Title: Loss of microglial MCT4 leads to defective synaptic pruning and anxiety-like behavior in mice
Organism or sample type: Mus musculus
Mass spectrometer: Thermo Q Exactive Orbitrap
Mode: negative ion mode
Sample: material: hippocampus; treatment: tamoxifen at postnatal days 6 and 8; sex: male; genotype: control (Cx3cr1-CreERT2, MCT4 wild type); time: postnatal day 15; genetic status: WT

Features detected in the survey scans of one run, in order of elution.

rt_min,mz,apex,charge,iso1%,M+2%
1.81,409.988,1.8e4,-,-,-
1.81,425.129,1.8e4,-,-,-
1.81,134.955,1.7e4,-,-,-
1.81,71.271,1.4e4,-,-,-
1.81,384.053,1.3e4,-,-,-
1.81,219.175,1.3e4,-,-,-
1.81,241.107,1.2e4,-,-,-
1.81,419.978,1.2e4,-,-,-
1.81,437.022,1.1e4,-,-,-
1.81,400.969,9.4e3,-,-,-
1.81,205.106,9.0e3,-,-,-
1.81,142.050,8.5e3,-,-,-
1.81,155.081,8.1e3,-,-,-
1.81,165.055,7.9e3,-,-,-
1.81,129.029,7.9e3,-,-,-
1.81,369.035,4.9e4,-,-,-
1.81,423.006,1.3e4,-,-,-
1.81,424.004,1.1e4,-,-,-
1.81,162.019,9.1e3,-,-,-
1.81,167.070,7.5e3,-,-,-
1.82,337.045,3.6e4,-,-,-
1.82,137.939,3.3e4,-,-,-
1.82,223.045,3.0e4,-,-,-
1.82,240.968,2.2e4,-,-,-
1.82,178.942,1.7e4,-,-,-
1.82,288.947,1.7e4,-,-,-
1.82,164.926,1.6e4,-,-,-
1.82,132.959,1.5e4,-,-,-
1.82,117.946,1.4e4,-,-,-
1.82,519.068,1.2e4,-,-,-
1.82,147.920,1.1e4,-,-,-
1.82,104.927,1.0e4,-,-,-
1.83,357.013,9.2e4,1,25,-
1.83,238.968,8.2e4,-,-,-
1.83,176.969,8.1e4,-,-,-
1.83,271.940,6.4e4,-,-,-
1.83,149.936,6.3e4,-,-,-
1.83,383.051,6.1e4,-,-,-
1.83,208.939,5.7e4,-,-,-
1.83,193.926,5.5e4,-,-,-
1.83,162.933,5.3e4,-,-,-
1.83,397.066,5.2e4,1,27,-
1.83,379.947,4.6e4,-,-,-
1.83,130.963,4.5e4,-,-,-
1.83,313.114,4.4e4,-,-,-
1.83,346.960,4.3e4,-,-,-
1.83,323.030,4.2e4,-,-,-
1.83,310.028,4.0e4,-,-,-
1.83,365.931,3.9e4,-,-,-
1.83,192.928,3.9e4,-,-,-
1.83,178.965,3.9e4,-,-,-
1.83,364.933,3.7e4,-,-,-
1.83,378.949,3.7e4,-,-,-
1.83,360.976,3.6e4,-,-,-
1.83,351.915,3.5e4,-,-,-
1.83,332.945,3.5e4,-,-,-
1.83,206.979,3.5e4,-,-,-
1.83,89.924,3.5e4,-,-,-
1.83,146.922,3.5e4,-,-,-
1.83,191.983,3.1e4,-,-,-
1.83,270.975,3.1e4,-,-,-
1.83,119.961,2.7e4,-,-,-
1.83,299.006,2.6e4,-,-,-
1.83,224.953,2.6e4,-,-,-
1.83,178.947,2.5e4,-,-,-
1.83,102.932,2.4e4,-,-,-
1.83,302.963,2.3e4,-,-,-
1.83,92.927,2.3e4,-,-,-
1.83,318.929,2.2e4,-,-,-
1.83,135.044,2.2e4,-,-,-
1.83,100.932,2.1e4,-,-,-
1.83,518.069,2.1e4,-,-,-
1.83,366.928,1.9e4,-,-,-
1.83,91.920,1.9e4,-,-,-
1.83,356.907,1.8e4,-,-,-
1.83,227.164,1.7e4,-,-,-
1.83,484.975,1.6e4,-,-,-
1.83,503.947,1.6e4,-,-,-
1.83,470.960,1.5e4,-,-,-
1.83,161.936,1.4e4,-,-,-
1.83,498.991,1.4e4,-,-,-
1.83,342.891,1.4e4,-,-,-
1.83,328.875,1.3e4,-,-,-
1.83,316.979,1.3e4,-,-,-
1.83,504.945,1.3e4,-,-,-
1.83,229.930,1.3e4,-,-,-
1.83,380.944,1.2e4,-,-,-
1.83,298.010,1.2e4,-,-,-
1.83,517.071,1.2e4,-,-,-
1.83,490.929,1.2e4,-,-,-
1.83,90.922,1.2e4,-,-,-
1.83,175.951,1.2e4,-,-,-
1.83,518.961,1.1e4,-,-,-
1.83,192.958,1.1e4,-,-,-
1.83,123.044,1.1e4,-,-,-
1.83,107.925,9.8e3,-,-,-
1.83,375.042,9.2e3,-,-,-
1.83,337.062,9.2e3,-,-,-
1.83,257.102,8.6e3,-,-,-
1.83,329.196,8.6e3,-,-,-
1.83,514.005,8.3e3,-,-,-
1.83,135.944,7.8e4,-,-,-
1.83,174.055,4.5e4,-,-,-
1.83,283.137,4.0e4,-,-,-
1.83,350.918,3.2e4,-,-,-
1.83,284.990,3.0e4,-,-,-
1.83,393.962,2.5e4,-,-,-
1.83,337.900,2.5e4,-,-,-
1.83,392.965,2.4e4,-,-,-
1.83,336.902,2.4e4,-,-,-
1.83,485.974,2.3e4,-,-,-
1.83,303.961,2.0e4,-,-,-
1.83,151.039,2.0e4,-,-,-
1.83,317.976,1.8e4,-,-,-
1.83,369.925,1.8e4,-,-,-
1.83,471.958,1.7e4,-,-,-
1.83,327.878,1.6e4,-,-,-
1.83,352.913,1.6e4,-,-,-
1.83,500.006,1.5e4,-,-,-
1.83,501.004,1.4e4,-,-,-
1.83,499.990,1.4e4,-,-,-
1.83,370.922,1.2e4,-,-,-
1.83,284.104,1.2e4,-,-,-
1.83,485.991,1.2e4,-,-,-
1.83,331.972,1.1e4,-,-,-
1.83,582.377,1.1e4,-,-,-
1.83,517.962,1.1e4,-,-,-
1.83,472.972,1.1e4,-,-,-
1.83,211.127,1.1e4,-,-,-
1.83,387.882,1.0e4,-,-,-
1.83,394.960,9.5e3,-,-,-
1.83,486.989,9.5e3,-,-,-
1.83,132.943,6.7e3,-,-,-
1.84,374.992,2.0e4,-,-,-
1.84,289.945,2.0e4,-,-,-
1.84,194.923,1.8e4,-,-,-
1.84,361.062,1.2e4,-,-,-
1.84,471.975,1.2e4,-,-,-
1.84,313.862,1.2e4,-,-,-
1.84,514.022,1.0e4,-,-,-
1.84,314.860,9.8e3,-,-,-
1.84,478.293,8.1e3,-,-,-
1.84,208.104,4.9e4,-,-,-
1.84,351.217,3.8e4,-,-,-
1.84,125.899,3.4e4,-,-,-
1.84,162.953,2.6e4,-,-,-
1.84,182.988,1.5e4,-,-,-
1.84,241.180,1.4e4,-,-,-
1.84,210.930,1.3e4,-,-,-
1.84,322.886,1.3e4,-,-,-
1.84,157.049,1.1e4,-,-,-
1.84,190.985,9.4e3,-,-,-
1.84,231.978,8.9e3,-,-,-
1.85,225.061,9.3e4,-,-,-
1.85,309.153,3.4e4,-,-,-
1.85,211.046,3.0e4,-,-,-
1.85,238.097,2.0e4,-,-,-
1.85,166.039,2.0e4,-,-,-
1.85,141.091,1.6e4,-,-,-
1.85,147.945,1.4e4,-,-,-
1.85,149.008,1.4e4,-,-,-
1.85,148.918,1.2e4,-,-,-
1.85,132.055,1.2e4,-,-,-
1.85,234.987,9.3e3,-,-,-
1.85,149.943,8.6e3,-,-,-
1.86,436.283,2.2e4,-,-,-
1.86,257.176,1.2e4,-,-,-
1.86,153.923,1.1e4,-,-,-
1.86,170.027,9.3e3,-,-,-
1.86,233.867,8.5e3,-,-,-
1.86,99.007,5.8e3,-,-,-
1.86,321.174,3.2e4,-,-,-
1.86,544.268,1.4e4,-,-,-
1.86,275.169,1.4e4,-,-,-
1.87,144.044,9.7e4,1,10,-
1.87,119.016,7.8e3,-,-,-
1.87,148.938,7.4e3,-,-,-
1.87,345.155,7.2e3,-,-,-
1.88,555.272,5.4e4,-,-,-
1.88,323.168,3.1e4,-,-,-
1.88,283.191,2.8e4,-,-,-
1.88,127.896,2.0e4,-,-,-
1.88,329.233,1.2e4,-,-,-
1.88,108.922,1.1e4,-,-,-
1.88,284.107,9.5e3,-,-,-
1.88,163.839,9.3e3,-,-,-
1.88,236.096,5.0e3,-,-,-
1.89,279.163,8.2e4,-,-,-
1.89,183.010,3.3e4,-,-,-
1.89,215.165,1.8e4,-,-,-
1.89,219.087,9.1e3,-,-,-
1.89,134.864,8.7e3,-,-,-
1.89,156.000,7.7e3,-,-,-
1.89,190.858,5.7e3,-,-,-
1.89,403.252,5.7e3,-,-,-
1.89,138.018,7.5e4,-,-,-
1.89,410.237,7.4e4,-,-,-
1.89,125.899,4.3e4,-,-,-
1.89,199.133,3.9e4,-,-,-
1.89,151.039,3.6e4,-,-,-
